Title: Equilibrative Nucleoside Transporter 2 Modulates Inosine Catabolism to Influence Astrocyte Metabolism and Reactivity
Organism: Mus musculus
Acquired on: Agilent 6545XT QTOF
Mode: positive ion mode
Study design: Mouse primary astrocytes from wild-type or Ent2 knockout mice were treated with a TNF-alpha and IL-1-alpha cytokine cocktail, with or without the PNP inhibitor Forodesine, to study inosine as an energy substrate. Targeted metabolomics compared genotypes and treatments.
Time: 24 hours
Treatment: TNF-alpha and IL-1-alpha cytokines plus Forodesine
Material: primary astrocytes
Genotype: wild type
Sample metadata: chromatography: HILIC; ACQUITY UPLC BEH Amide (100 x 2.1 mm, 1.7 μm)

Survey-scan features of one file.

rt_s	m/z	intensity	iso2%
343	342.016	9.4e2	-
343	357.961	6.0e2	-
344	244.039	7.7e2	-
344	56.049	6.6e2	-
344	341.987	1.0e3	-
345	389.120	1.4e3	-
345	405.095	1.2e3	-
345	451.141	8.0e2	-
345	304.096	7.5e2	-
346	167.066	1.1e3	-
346	771.379	6.7e2	-
346	287.089	6.1e2	-
346	772.132	5.9e2	-
346	469.152	4.7e2	-
346	1028.168	5.6e2	-
347	102.091	4.0e2	-
347	158.950	5.1e2	-
348	290.145	3.2e2	-
349	338.075	1.1e3	-
349	726.150	5.0e2	-
349	103.086	3.9e2	-
349	103.955	3.5e2	-
350	100.076	4.1e2	-
350	109.076	4.0e2	-
350	743.084	7.4e2	-
350	196.877	5.8e2	-
350	112.112	4.3e2	-
350	130.159	3.2e2	-
351	174.896	6.4e2	-
351	115.123	5.5e2	-
351	180.904	3.9e2	-
351	212.851	3.8e2	-
351	294.853	2.6e2	-
351	215.223	9.9e2	-
351	146.165	4.6e2	-
351	116.071	4.0e2	-
352	109.064	3.5e2	-
352	405.008	5.0e2	-
352	712.189	4.6e2	-
353	137.097	3.6e2	-
353	158.950	3.1e2	-
353	360.032	6.8e2	-
353	79.054	3.3e2	-
354	112.051	4.0e2	-
354	183.101	3.2e2	-
354	82.998	6.4e2	-
354	182.081	5.8e2	-
354	627.946	3.4e2	-
355	1014.994	8.1e2	-
355	128.070	5.0e2	-
355	1036.973	4.1e2	-
355	1052.947	3.8e2	-
355	56.049	3.1e2	-
355	93.070	6.8e2	-
355	337.141	2.8e2	-
356	258.110	1.3e3	-
357	567.937	1.3e3	-
357	551.963	5.5e2	-
357	124.024	3.0e2	-
357	583.912	7.5e2	-
357	109.051	5.0e2	-
357	605.892	3.3e2	-
358	111.044	3.5e2	-
358	155.070	3.3e2	-
358	183.101	2.5e2	-
359	139.075	4.3e2	-
359	487.291	4.9e2	-
359	107.086	3.1e2	-
361	139.050	4.3e2	-
361	487.793	3.2e2	-
361	110.071	8.7e2	-
361	438.117	6.9e2	-
362	152.057	5.7e2	-
362	429.238	3.1e2	-
363	734.612	1.1e3	-
363	979.145	9.5e2	-
363	481.985	4.3e2	-
363	466.012	4.1e2	-
364	218.859	3.2e2	-
364	180.904	4.4e2	-
364	152.070	3.4e2	-
365	174.896	3.6e2	-
365	176.875	2.7e2	-
366	196.877	7.0e2	-
366	114.103	6.8e2	-
366	138.066	6.1e2	-
366	165.054	4.0e2	-
366	223.976	6.7e2	-
366	98.060	5.6e2	-
366	160.901	4.9e2	-
366	203.222	3.9e2	-
366	73.084	3.9e2	-
367	131.128	5.0e2	-
367	212.851	4.8e2	-
367	463.316	3.3e2	-
367	70.065	1.2e3	-
367	133.098	3.1e2	-
367	153.138	3.1e2	-
368	128.070	5.0e2	-
368	112.087	4.4e2	-
